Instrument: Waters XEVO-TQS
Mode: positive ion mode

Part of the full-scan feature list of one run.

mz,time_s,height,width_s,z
361.447,456,1.3e8,169,-
360.486,458,1.3e8,169,-
360.422,462,1.3e8,169,-
358.438,462,1.3e8,169,-
361.383,466,1.3e8,171,-
359.590,472,1.3e8,167,-
359.526,472,1.3e8,169,-
361.447,472,1.3e8,169,-
361.511,474,1.3e8,167,-
359.654,476,1.3e8,167,-
358.438,480,1.3e8,169,-
360.422,482,1.3e8,169,-
359.654,492,1.3e8,167,-
361.511,492,1.3e8,167,-
359.718,495,1.3e8,165,-
361.575,499,1.3e8,163,-
361.959,499,1.2e8,128,-
362.471,501,1.2e8,96,-
358.310,501,9.5e7,88,-
362.599,503,1.2e8,96,-
362.663,503,1.2e8,108,-
362.535,503,1.2e8,94,-
362.727,503,1.2e8,98,-
832.518,503,9.4e7,8,-
832.262,503,9.0e7,8,-
628.105,505,1.3e8,12,-
628.041,505,1.3e8,10,-
627.977,505,1.3e8,10,-
627.913,505,1.3e8,6,-
628.361,505,1.3e8,10,-
628.297,505,1.3e8,10,-
628.233,505,1.3e8,10,-
628.169,505,1.3e8,10,-
145.208,505,1.3e8,149,-
360.038,505,1.3e8,165,-
359.782,505,1.3e8,165,-
627.849,505,1.3e8,6,-
628.681,505,1.3e8,8,-
360.230,505,1.3e8,163,-
628.425,505,1.3e8,10,-
628.873,505,1.3e8,12,-
628.617,505,1.3e8,8,-
628.745,505,1.3e8,10,-
628.553,505,1.3e8,10,-
628.489,505,1.3e8,10,-
656.338,505,1.3e8,39,-
628.809,505,1.3e8,12,-
628.937,505,1.3e8,8,-
629.002,505,1.2e8,8,-
656.146,505,1.2e8,24,-
629.066,505,1.2e8,10,-
656.274,505,1.2e8,55,-
361.831,505,1.2e8,96,-
629.129,505,1.1e8,8,-
656.210,505,1.1e8,55,-
656.082,505,1.1e8,53,-
656.018,505,1.1e8,43,-
655.954,505,9.8e7,59,-
700.384,505,9.0e7,10,-
700.319,505,8.8e7,10,-
145.016,507,1.3e8,167,-
145.080,507,1.3e8,165,-
145.144,507,1.3e8,163,-
360.102,507,1.3e8,165,-
360.294,507,1.3e8,135,-
359.910,507,1.3e8,165,-
359.846,507,1.3e8,165,-
144.952,507,1.3e8,165,-
358.374,507,1.3e8,167,-
144.760,507,1.3e8,165,-
144.696,507,1.3e8,163,-
144.632,507,1.3e8,151,-
144.888,507,1.3e8,165,-
144.824,507,1.3e8,165,-
656.466,507,1.3e8,63,-
656.402,507,1.3e8,59,-
361.895,507,1.1e8,108,-
145.272,509,1.3e8,147,-
144.568,509,1.3e8,135,-
787.449,509,1.3e8,84,-
787.513,509,1.3e8,84,-
787.641,509,1.3e8,84,-
360.358,511,1.3e8,167,-
358.374,511,1.3e8,167,-
787.577,511,1.3e8,84,-
787.769,511,1.3e8,84,-
787.705,511,1.3e8,84,-
787.385,511,1.3e8,86,-
787.257,511,1.3e8,84,-
787.321,511,1.3e8,86,-
788.345,511,1.3e8,84,-
788.217,513,1.3e8,86,-
359.718,515,1.3e8,165,-
787.833,515,1.3e8,84,-
788.089,515,1.3e8,84,-
788.281,515,1.3e8,86,-
361.575,517,1.3e8,163,-
788.153,517,1.3e8,86,-
361.767,517,1.2e8,96,-
147.322,517,1.2e8,75,-
363.368,517,9.2e7,86,-
787.769,519,1.3e8,84,-
787.193,519,1.3e8,82,-
362.407,519,1.1e8,98,-
363.240,519,9.8e7,102,-
362.279,519,9.0e7,114,-
145.272,521,1.3e8,147,-
144.568,521,1.3e8,135,-
815.361,521,1.3e8,82,-
787.897,521,1.3e8,84,-
788.025,521,1.3e8,84,-
788.409,521,1.3e8,82,-
788.537,521,1.3e8,82,-
362.087,521,1.1e8,106,-
362.151,521,1.1e8,108,-
788.473,523,1.3e8,82,-
361.703,523,1.3e8,92,-
362.023,525,1.2e8,102,-
145.336,527,1.3e8,104,-
536.235,527,1.3e8,10,-
536.171,527,1.3e8,10,-
536.107,527,1.3e8,10,-
536.043,527,1.3e8,10,-
535.979,527,1.3e8,10,-
535.915,527,1.3e8,10,-
535.851,527,1.3e8,10,-
535.787,527,1.3e8,10,-
535.723,527,1.3e8,10,-
535.659,527,1.3e8,8,-
536.299,527,1.3e8,10,-
536.747,527,1.3e8,8,-
536.555,527,1.3e8,8,-
536.363,527,1.3e8,10,-
144.504,527,1.3e8,124,-
788.601,527,1.3e8,80,-
787.961,527,1.3e8,84,-
147.065,529,1.3e8,100,-
146.873,529,1.3e8,100,-
815.233,529,1.3e8,80,-
815.297,529,1.3e8,80,-
815.489,529,1.3e8,82,-
815.553,529,1.3e8,80,-
815.617,529,1.3e8,80,-
815.681,529,1.3e8,59,-
815.745,529,1.3e8,80,-
815.809,529,1.3e8,57,-
787.129,529,1.3e8,80,-
817.537,529,1.2e8,22,-
817.665,529,1.0e8,33,-
146.745,531,1.3e8,82,-
684.635,531,1.3e8,12,-
684.443,531,1.3e8,12,-
684.315,531,1.3e8,12,-
684.187,531,1.3e8,16,-
684.123,531,1.3e8,12,-
813.504,531,1.3e8,55,-
815.169,531,1.3e8,59,-
815.425,531,1.3e8,82,-
788.665,531,1.3e8,80,-
788.729,531,1.3e8,61,-
848.586,531,1.3e8,75,-
815.937,531,1.3e8,57,-
816.001,531,1.3e8,55,-
816.065,531,1.3e8,57,-
816.129,531,1.3e8,57,-
816.193,531,1.3e8,59,-
816.257,531,1.3e8,57,-
816.321,531,1.3e8,57,-
816.385,531,1.3e8,57,-
816.513,531,1.3e8,55,-
816.577,531,1.3e8,55,-
816.641,531,1.3e8,53,-
816.705,531,1.3e8,53,-
816.769,531,1.3e8,45,-
816.833,531,1.3e8,45,-
816.449,531,1.3e8,55,-
816.897,531,1.3e8,43,-
684.059,531,1.3e8,12,-
684.763,531,1.3e8,14,-
684.699,531,1.3e8,14,-
684.827,531,1.3e8,14,-
683.995,531,1.3e8,14,-
816.961,531,1.3e8,43,-
817.217,531,1.3e8,35,-
817.281,531,1.3e8,33,-
684.891,531,1.3e8,14,-
817.345,531,1.3e8,29,-
817.089,531,1.3e8,27,-
817.025,531,1.3e8,35,-
817.153,531,1.2e8,43,-
817.473,531,1.2e8,29,-
817.409,531,1.2e8,35,-
685.083,531,1.2e8,12,-
685.019,531,1.2e8,12,-
684.955,531,1.2e8,14,-
685.211,531,1.1e8,12,-
685.147,531,1.1e8,14,-
817.601,531,1.1e8,35,-
683.931,531,1.1e8,14,-
685.339,531,9.8e7,10,-
685.275,531,9.5e7,12,-
685.403,531,8.9e7,8,-
146.809,533,1.3e8,100,-
147.130,533,1.3e8,82,-
684.571,533,1.3e8,12,-
684.507,533,1.3e8,12,-
684.379,533,1.3e8,12,-
684.251,533,1.3e8,12,-
815.873,533,1.3e8,57,-
787.065,533,1.3e8,57,-
610.051,533,1.1e8,8,-
610.243,533,1.1e8,8,-
609.987,533,1.0e8,8,-
610.115,533,1.0e8,8,-
609.923,533,9.6e7,8,-
609.859,533,9.2e7,8,-
814.977,535,9.5e7,55,-
145.336,537,1.3e8,104,-
359.718,539,1.3e8,165,-
361.575,539,1.3e8,163,-
816.257,539,1.3e8,57,-
145.400,539,1.3e8,77,-
814.144,539,1.2e8,53,-
145.465,539,1.2e8,18,-
147.386,539,1.1e8,27,-
362.343,539,1.0e8,96,-
815.361,541,1.3e8,82,-
788.921,541,1.3e8,61,-
849.226,541,1.3e8,63,-
789.177,541,1.2e8,61,-
789.049,541,1.1e8,61,-
144.632,543,1.3e8,151,-
788.537,543,1.3e8,82,-
849.290,543,1.3e8,61,-
814.272,543,1.1e8,51,-
789.241,543,1.1e8,61,-
789.305,543,1.0e8,61,-
577.529,543,9.6e7,49,-
577.209,543,9.4e7,49,-
577.401,543,9.2e7,51,-
577.337,543,9.2e7,49,-
789.369,543,9.2e7,61,-
144.376,543,9.1e7,71,-
577.273,543,8.9e7,49,-
361.639,545,1.3e8,112,-
788.601,545,1.3e8,80,-
814.208,545,1.3e8,49,-
789.113,545,1.2e8,61,-
789.433,545,9.2e7,61,-
145.336,548,1.3e8,104,-
815.425,548,1.3e8,82,-
848.458,548,1.3e8,75,-
848.714,548,1.3e8,71,-
787.129,548,1.3e8,80,-
849.418,548,1.3e8,59,-
849.354,548,1.3e8,61,-
849.034,548,1.2e8,65,-
850.251,548,1.2e8,57,-
147.001,550,1.3e8,100,-
147.065,550,1.3e8,100,-
146.873,550,1.3e8,100,-
146.937,550,1.3e8,100,-
360.166,550,1.3e8,163,-
359.910,550,1.3e8,165,-
359.782,550,1.3e8,165,-
813.312,550,1.3e8,53,-
813.376,550,1.3e8,53,-
813.440,550,1.3e8,55,-
813.696,550,1.3e8,53,-
813.760,550,1.3e8,51,-
144.504,550,1.3e8,124,-
788.665,550,1.3e8,80,-
788.793,550,1.3e8,61,-
848.394,550,1.3e8,75,-
848.522,550,1.3e8,75,-
848.650,550,1.3e8,73,-
848.778,550,1.3e8,67,-
848.330,550,1.3e8,73,-
848.842,550,1.3e8,59,-
813.824,550,1.3e8,51,-
848.266,550,1.3e8,75,-
788.857,550,1.3e8,61,-
848.202,550,1.3e8,73,-
848.906,550,1.3e8,59,-
848.970,550,1.3e8,57,-
849.162,550,1.3e8,67,-
362.919,550,1.3e8,102,-
849.546,550,1.2e8,53,-
849.098,550,1.2e8,59,-
849.482,550,1.2e8,59,-
814.401,550,1.2e8,51,-
849.610,550,1.2e8,55,-
850.187,550,1.1e8,55,-
850.315,550,1.1e8,57,-
363.176,550,1.1e8,116,-
848.138,550,1.1e8,75,-
849.674,550,1.1e8,53,-
849.738,550,1.1e8,53,-
850.122,550,1.0e8,55,-
575.416,550,1.0e8,39,-
575.480,550,1.0e8,39,-
575.224,550,9.9e7,39,-
575.352,550,9.9e7,41,-
575.544,550,9.8e7,39,-
577.465,550,9.5e7,49,-
575.288,550,9.5e7,41,-
849.802,550,9.2e7,55,-
575.096,550,8.9e7,41,-
575.608,550,8.8e7,49,-
846.538,550,8.8e7,51,-
146.809,552,1.3e8,100,-
146.745,552,1.3e8,82,-
146.681,552,1.3e8,80,-
146.617,552,1.3e8,80,-
359.974,552,1.3e8,165,-
359.846,552,1.3e8,165,-
147.130,552,1.3e8,82,-
147.194,552,1.3e8,80,-
813.568,552,1.3e8,55,-
813.632,552,1.3e8,53,-
144.440,552,1.3e8,94,-
815.553,552,1.3e8,80,-
815.617,552,1.3e8,80,-
146.553,552,1.3e8,77,-
147.258,552,1.3e8,75,-
363.048,552,1.3e8,98,-
362.856,552,1.3e8,106,-
362.791,552,1.3e8,102,-
362.984,552,1.2e8,106,-
146.489,552,1.2e8,73,-
813.120,552,1.2e8,53,-
787.001,552,1.2e8,55,-
814.464,552,1.2e8,51,-
363.112,552,1.1e8,114,-
362.215,552,9.9e7,108,-
814.721,552,9.6e7,51,-
146.425,552,8.9e7,73,-
809.663,554,1.0e8,10,-
809.727,554,1.0e8,10,-
809.343,554,9.9e7,10,-
809.407,554,9.8e7,10,-
809.471,554,9.4e7,12,-
809.535,554,9.3e7,12,-
809.599,554,9.2e7,10,-
809.279,554,9.0e7,8,-
813.248,556,1.3e8,53,-
813.568,556,1.3e8,55,-
813.632,556,1.3e8,53,-
815.105,556,1.3e8,55,-
813.184,556,1.3e8,53,-
813.888,556,1.3e8,51,-
815.041,556,1.3e8,55,-
788.985,556,1.2e8,61,-
814.337,556,1.2e8,53,-
814.016,556,1.2e8,53,-
813.952,556,1.2e8,51,-
814.080,556,1.1e8,51,-
814.593,556,1.1e8,49,-
814.529,556,1.1e8,49,-
814.657,556,9.7e7,53,-
